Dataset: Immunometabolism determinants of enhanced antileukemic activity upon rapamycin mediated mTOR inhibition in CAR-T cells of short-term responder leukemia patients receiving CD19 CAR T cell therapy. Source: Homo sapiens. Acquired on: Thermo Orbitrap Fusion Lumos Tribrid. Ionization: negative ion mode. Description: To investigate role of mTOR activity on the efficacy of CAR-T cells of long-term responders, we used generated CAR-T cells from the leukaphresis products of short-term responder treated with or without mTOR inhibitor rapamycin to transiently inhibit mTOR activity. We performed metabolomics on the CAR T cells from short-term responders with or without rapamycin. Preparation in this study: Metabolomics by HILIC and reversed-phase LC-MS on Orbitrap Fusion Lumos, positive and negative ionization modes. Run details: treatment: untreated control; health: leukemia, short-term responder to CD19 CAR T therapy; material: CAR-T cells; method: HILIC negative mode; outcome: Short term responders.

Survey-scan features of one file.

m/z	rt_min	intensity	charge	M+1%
250.031	12.37	3.3e5	-	-
228.049	12.37	2.4e5	-	-
442.988	12.37	1.2e5	-	-
103.004	12.37	1.2e5	-	-
145.014	12.37	4.9e4	-	-
88.988	12.37	1.8e5	-	-
147.043	12.37	7.9e4	-	-
252.924	12.37	6.9e4	-	-
281.970	12.37	6.1e4	-	-
140.967	12.37	5.7e4	-	-
299.943	12.37	5.6e4	-	-
276.895	12.37	4.7e4	-	-
336.888	12.38	4.9e5	-	-
434.864	12.38	2.5e5	-	-
444.033	12.38	1.8e5	-	-
363.982	12.38	1.5e5	-	-
532.841	12.38	1.5e5	-	-
313.044	12.38	9.6e4	-	-
318.877	12.38	9.5e4	-	-
234.914	12.38	6.4e4	-	-
267.968	12.38	6.4e4	-	-
439.063	12.38	4.6e4	-	-
347.040	12.39	4.6e5	1	12
328.059	12.39	1.3e5	-	-
314.880	12.39	8.5e4	-	-
630.819	12.39	4.9e4	-	-
259.022	12.39	4.8e4	-	-
404.054	12.40	3.9e5	1	10
133.014	12.40	3.1e5	-	-
113.021	12.40	2.8e5	-	-
173.009	12.40	2.4e5	-	-
129.019	12.40	1.7e5	-	-
272.089	12.40	1.6e5	-	-
176.943	12.40	1.1e5	-	-
112.012	12.40	1.1e5	-	-
445.017	12.40	1.0e5	-	-
426.036	12.40	9.9e4	-	-
79.957	12.40	8.2e4	-	-
326.989	12.40	7.7e4	-	-
168.981	12.40	6.8e4	-	-
89.021	12.40	5.0e4	-	-
256.910	12.40	4.3e4	-	-
330.880	12.40	4.3e4	-	-
194.039	12.41	4.3e5	-	-
114.028	12.41	4.0e5	1	7
88.988	12.41	3.5e5	-	-
198.983	12.41	1.4e5	-	-
85.030	12.41	1.3e5	-	-
159.965	12.41	1.3e5	-	-
608.837	12.41	6.8e4	-	-
211.997	12.41	5.3e4	-	-
138.980	12.41	4.9e4	-	-
278.950	12.42	4.9e5	-	-
196.951	12.42	4.7e5	-	-
210.962	12.42	3.5e5	-	-
229.012	12.42	2.3e5	-	-
186.965	12.42	1.4e5	-	-
197.895	12.42	8.8e4	-	-
376.927	12.42	5.4e4	-	-
488.878	12.43	2.7e5	-	-
178.940	12.43	1.9e5	-	-
316.869	12.43	1.3e5	-	-
586.855	12.43	8.0e4	-	-
158.925	12.44	4.5e5	-	-
194.955	12.45	1.3e5	-	-
195.951	12.46	8.5e4	-	-
241.012	12.47	6.7e4	-	-
415.846	12.48	6.4e4	-	-
292.939	12.48	5.5e4	-	-
177.940	12.48	4.4e4	-	-
194.957	12.49	1.8e5	-	-
176.945	12.49	1.0e5	-	-
298.859	12.49	5.7e4	-	-
132.030	12.50	1.3e5	-	-
512.823	12.51	5.5e5	1	7
119.035	12.52	2.8e5	-	-
114.028	12.52	2.1e5	-	-
610.801	12.53	1.5e5	1	10
78.956	12.54	1.3e5	-	-
176.929	12.54	7.4e4	-	-
96.962	12.55	2.4e5	-	-
416.844	12.55	4.6e4	-	-
291.084	12.56	6.4e4	-	-
194.938	12.57	2.4e5	-	-
88.988	12.57	2.2e5	-	-
96.966	12.57	2.0e5	-	-
304.061	12.57	7.3e4	-	-
116.983	12.57	5.1e4	-	-
279.015	12.57	4.4e4	-	-
300.049	12.58	5.0e4	-	-
258.038	12.59	7.0e4	-	-
348.843	12.59	6.4e4	-	-
155.002	12.60	4.6e5	-	-
312.943	12.60	1.9e5	1	7
510.860	12.60	1.9e5	-	-
266.968	12.60	1.5e5	-	-
436.828	12.60	1.0e5	-	-
316.968	12.60	9.4e4	-	-
296.895	12.60	8.1e4	-	-
446.821	12.60	8.1e4	-	-
